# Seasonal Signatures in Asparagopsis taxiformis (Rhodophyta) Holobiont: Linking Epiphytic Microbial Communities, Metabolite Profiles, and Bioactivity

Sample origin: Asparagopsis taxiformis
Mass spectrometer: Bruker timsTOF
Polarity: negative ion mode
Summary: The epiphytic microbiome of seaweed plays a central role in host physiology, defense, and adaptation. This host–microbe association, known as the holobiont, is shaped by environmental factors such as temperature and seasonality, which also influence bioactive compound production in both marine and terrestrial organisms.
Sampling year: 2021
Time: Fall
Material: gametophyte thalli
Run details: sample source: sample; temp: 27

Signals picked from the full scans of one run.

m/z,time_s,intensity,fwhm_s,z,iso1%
826.956,500,2.9e3,19,-,-
184.864,500,2.8e3,115,-,-
790.980,500,2.3e3,19,-,-
583.513,500,2.3e3,9,-,-
768.870,500,1.7e3,11,-,-
138.875,500,1.3e3,11,-,-
345.283,503,2.3e3,93,-,-
327.254,503,2.1e3,5,-,-
337.238,503,2.1e3,9,-,-
331.290,503,1.9e3,11,-,-
581.116,503,1.7e3,6,-,-
327.273,503,1.4e3,18,-,-
187.025,506,4.0e3,10,-,-
429.247,507,2.2e3,74,-,-
719.027,507,1.6e3,14,-,-
609.013,507,1.6e3,7,-,-
571.512,508,2.7e3,7,-,-
547.421,508,1.8e3,7,-,-
236.105,510,1.3e3,22,-,-
732.994,512,4.0e3,4,-,-
343.268,512,3.1e3,58,-,-
531.182,514,3.7e3,8,-,-
521.153,514,2.3e3,7,-,-
403.289,514,1.8e3,50,-,-
489.268,514,1.3e3,11,-,-
476.384,515,1.3e3,12,-,-
427.379,518,2.3e3,5,-,-
327.272,518,1.3e3,16,-,-
387.275,519,3.1e3,10,-,-
691.286,519,1.5e3,20,-,-
734.908,521,1.5e3,8,-,-
649.126,522,2.4e3,8,-,-
225.007,522,2.3e3,7,-,-
521.141,522,2.1e3,8,-,-
479.337,522,1.8e3,7,-,-
465.224,522,1.5e3,50,-,-
140.938,522,1.2e3,19,-,-
365.218,524,2.6e3,44,-,-
395.243,524,2.3e3,6,-,-
640.302,524,1.6e3,32,-,-
